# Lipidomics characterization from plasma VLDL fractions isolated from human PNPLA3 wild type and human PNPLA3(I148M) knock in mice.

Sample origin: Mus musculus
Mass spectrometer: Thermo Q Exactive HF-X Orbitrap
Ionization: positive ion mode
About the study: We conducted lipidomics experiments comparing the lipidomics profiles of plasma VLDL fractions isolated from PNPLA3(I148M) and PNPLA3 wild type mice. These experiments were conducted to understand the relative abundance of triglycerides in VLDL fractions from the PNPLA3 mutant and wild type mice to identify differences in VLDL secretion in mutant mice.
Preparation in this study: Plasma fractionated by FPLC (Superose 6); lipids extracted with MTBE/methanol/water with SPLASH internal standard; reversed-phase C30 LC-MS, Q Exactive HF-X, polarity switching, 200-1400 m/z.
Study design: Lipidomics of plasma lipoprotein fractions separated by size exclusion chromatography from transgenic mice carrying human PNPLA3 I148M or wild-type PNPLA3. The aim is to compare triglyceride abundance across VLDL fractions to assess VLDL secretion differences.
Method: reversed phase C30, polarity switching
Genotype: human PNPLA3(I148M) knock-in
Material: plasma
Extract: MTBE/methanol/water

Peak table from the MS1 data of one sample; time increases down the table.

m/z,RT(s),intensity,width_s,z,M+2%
259.140,1346,2.6e5,190,-,-
745.755,1346,2.3e5,23,-,-
214.217,1348,2.1e5,48,-,-
914.855,1349,6.8e5,6,1,-
685.592,1349,5.2e5,6,1,-
748.526,1349,3.5e5,19,-,-
233.079,1349,3.0e5,20,-,-
875.756,1349,2.6e5,18,-,-
986.890,1349,2.6e5,19,-,-
706.650,1350,8.0e5,6,1,-
964.868,1350,7.6e5,7,1,-
335.978,1350,2.1e5,11,-,-
1155.155,1350,2.0e5,7,-,-
255.218,1350,1.8e5,8,-,-
654.619,1351,2.5e5,5,-,-
371.369,1352,8.0e5,5,1,-
958.880,1352,6.3e5,14,1,27
700.607,1353,6.2e5,55,-,-
1021.101,1353,3.6e5,20,-,-
409.255,1353,3.2e5,25,-,-
966.881,1353,2.9e5,10,-,-
283.225,1353,2.6e5,18,-,-
771.671,1353,2.2e5,6,-,-
966.041,1353,2.2e5,18,-,-
430.364,1354,2.2e5,19,-,-
313.162,1354,1.8e5,20,-,-
345.188,1354,1.8e5,18,-,-
876.760,1354,1.8e5,7,-,-
938.855,1355,1.2e6,6,1,-
752.522,1355,3.2e5,20,-,-
937.006,1355,2.0e5,18,-,-
1071.940,1355,1.9e5,20,-,-
757.693,1355,1.8e5,10,-,-
373.183,1355,1.7e5,12,-,-
359.168,1356,4.2e5,25,-,-
726.612,1356,1.8e5,15,-,-
745.657,1357,6.3e5,23,-,-
720.668,1357,3.4e5,4,-,-
785.689,1357,2.8e5,18,-,-
315.178,1357,2.5e5,19,-,-
725.689,1357,2.2e5,19,-,-
761.672,1357,2.0e5,5,-,-
215.175,1357,1.9e5,13,-,-
323.145,1357,1.8e5,18,-,-
250.178,1357,9.6e5,16,-,-
395.351,1357,8.2e5,250,-,-
371.277,1357,6.7e5,14,-,-
747.524,1357,5.5e5,20,-,-
406.329,1357,4.0e5,12,-,-
392.314,1357,3.7e5,13,-,-
993.070,1357,3.6e5,18,1,-
517.257,1357,3.4e5,17,-,-
231.135,1357,2.7e5,19,-,-
266.148,1357,2.3e5,153,-,-
1049.131,1357,2.3e5,18,-,-
739.574,1357,2.3e5,14,-,-
287.147,1357,2.0e5,15,-,-
1077.162,1357,2.0e5,13,-,-
859.762,1357,1.9e5,18,-,-
765.721,1357,1.8e5,4,-,-
725.609,1358,1.1e6,18,-,-
1005.858,1358,1.0e6,16,-,-
721.586,1358,7.9e5,15,1,-
355.282,1358,6.5e5,15,-,-
215.126,1358,5.4e5,16,-,-
261.110,1358,5.3e5,22,-,-
376.319,1358,4.8e5,16,-,-
679.576,1358,4.6e5,10,1,-
413.266,1358,3.8e5,15,-,-
337.105,1358,3.3e5,17,-,-
213.110,1358,3.3e5,19,-,-
685.437,1358,2.8e5,10,-,-
399.308,1358,2.8e5,18,-,-
341.266,1358,2.8e5,17,-,-
1007.865,1358,2.3e5,18,-,-
946.881,1358,2.1e5,4,-,-
770.692,1358,2.1e5,9,-,-
390.298,1358,2.1e5,14,-,-
219.145,1358,2.0e5,19,-,-
766.720,1358,2.0e5,6,-,-
265.127,1358,1.9e5,6,-,-
406.293,1358,1.9e5,8,-,-
231.120,1358,1.8e5,10,-,-
444.324,1358,1.7e5,12,-,-
374.303,1359,3.9e5,15,-,-
275.124,1359,3.8e5,17,-,-
227.100,1359,3.3e5,16,-,-
443.183,1359,2.8e5,10,-,-
207.085,1359,2.7e5,14,-,-
241.130,1359,2.4e5,20,-,-
255.085,1359,2.4e5,19,-,-
226.099,1359,2.3e5,20,-,-
365.136,1359,2.1e5,11,-,-
237.134,1359,2.0e5,19,-,-
415.303,1359,2.0e5,11,-,-
443.334,1359,1.9e5,17,-,-
325.162,1359,1.8e5,19,-,-
255.106,1360,1.0e6,16,-,-
285.131,1360,8.3e5,19,-,-
310.235,1360,6.1e5,15,-,-
215.079,1360,4.2e5,18,-,-
299.110,1360,3.6e5,16,-,-
350.267,1360,3.5e5,16,-,-
266.173,1360,2.8e5,15,-,-
551.241,1360,2.3e5,16,-,-
942.885,1361,6.1e5,6,1,-
891.858,1362,6.9e5,8,-,-
255.145,1362,2.1e5,29,-,-
229.155,1363,4.2e5,182,-,-
591.568,1363,3.0e5,13,-,-
294.939,1363,2.1e5,11,-,-
221.101,1363,2.0e5,11,-,-
217.120,1363,1.9e5,19,-,-
335.978,1363,1.9e5,8,-,-
253.191,1363,1.9e5,11,-,-
282.279,1364,7.1e5,85,-,-
914.855,1364,4.9e5,5,1,-
321.264,1364,3.1e5,13,-,-
540.448,1364,2.9e5,163,-,-
293.270,1364,2.5e5,21,-,-
577.571,1364,2.4e5,9,-,-
306.300,1364,2.3e5,11,-,-
255.218,1364,2.2e5,55,-,-
207.149,1364,2.2e5,122,-,-
279.158,1364,2.1e5,12,-,-
542.427,1364,1.9e5,18,-,-
261.066,1364,1.8e5,23,-,-
723.512,1365,4.1e5,8,1,-
290.234,1365,3.6e5,133,-,-
272.970,1365,3.2e5,36,-,-
371.315,1365,2.9e5,10,-,-
319.284,1365,2.9e5,42,-,-
619.598,1365,2.6e5,29,-,-
248.187,1365,2.6e5,21,-,-
341.112,1365,2.5e5,43,-,-
729.760,1365,2.4e5,17,-,-
256.227,1365,2.2e5,8,-,-
730.658,1365,2.1e5,35,-,-
261.196,1365,2.1e5,21,-,-
659.602,1365,1.9e5,15,-,-
273.258,1365,9.6e5,6,-,-
244.191,1365,8.2e5,151,-,-
680.635,1365,8.1e5,7,-,-
419.315,1365,5.5e5,10,-,-
227.212,1365,5.2e5,12,-,-
658.651,1365,4.0e5,4,-,-
1098.089,1365,3.9e5,177,-,-
364.342,1365,3.7e5,175,-,-
679.635,1365,3.4e5,14,-,-
453.325,1365,3.3e5,12,-,-
674.621,1365,3.1e5,11,-,-
235.242,1365,2.9e5,5,-,-
481.444,1365,2.9e5,10,-,-
384.347,1365,2.7e5,28,-,-
438.364,1365,2.6e5,4,-,-
526.502,1365,2.5e5,5,-,-
400.321,1365,2.5e5,23,-,-
421.352,1365,2.4e5,176,-,-
327.304,1365,2.4e5,4,-,-
577.513,1365,2.3e5,18,-,-
438.336,1365,2.1e5,19,-,-
701.583,1365,2.1e5,7,-,-
1155.155,1365,2.1e5,12,-,-
450.337,1365,2.0e5,7,-,-
920.864,1365,1.9e5,11,-,-
404.332,1365,1.8e5,11,-,-
268.140,1365,1.8e5,33,-,-
203.180,1366,1.1e6,5,-,-
219.211,1366,1.1e6,5,-,-
229.195,1366,9.5e5,6,-,-
201.164,1366,8.8e5,6,-,-
217.195,1366,8.3e5,6,-,-
746.716,1366,7.0e5,7,1,-
352.321,1366,6.4e5,74,-,-
261.258,1366,6.1e5,5,-,-
245.226,1366,5.3e5,6,-,-
393.320,1366,5.1e5,136,-,-
673.590,1366,5.0e5,8,-,-
265.091,1366,4.8e5,177,-,-
285.258,1366,4.3e5,5,-,-
224.932,1366,4.1e5,9,-,-
313.288,1366,4.0e5,7,-,-
509.475,1366,3.3e5,11,-,-
361.034,1366,3.2e5,3,-,-
420.332,1366,3.0e5,11,-,-
255.211,1366,3.0e5,3,-,-
355.369,1366,2.7e5,7,-,-
556.443,1366,2.6e5,176,-,-
565.537,1366,2.5e5,42,-,-
645.665,1366,2.2e5,7,-,-
466.406,1366,2.1e5,16,-,-
388.342,1366,2.0e5,8,-,-
302.234,1366,1.8e5,9,-,-
233.226,1367,1.1e6,7,-,-
739.671,1367,4.9e5,6,1,-
205.195,1367,4.8e5,7,-,-
221.226,1367,4.4e5,6,-,-
674.593,1367,3.9e5,3,-,-
651.609,1367,3.5e5,4,-,-
280.097,1367,3.3e5,71,-,-
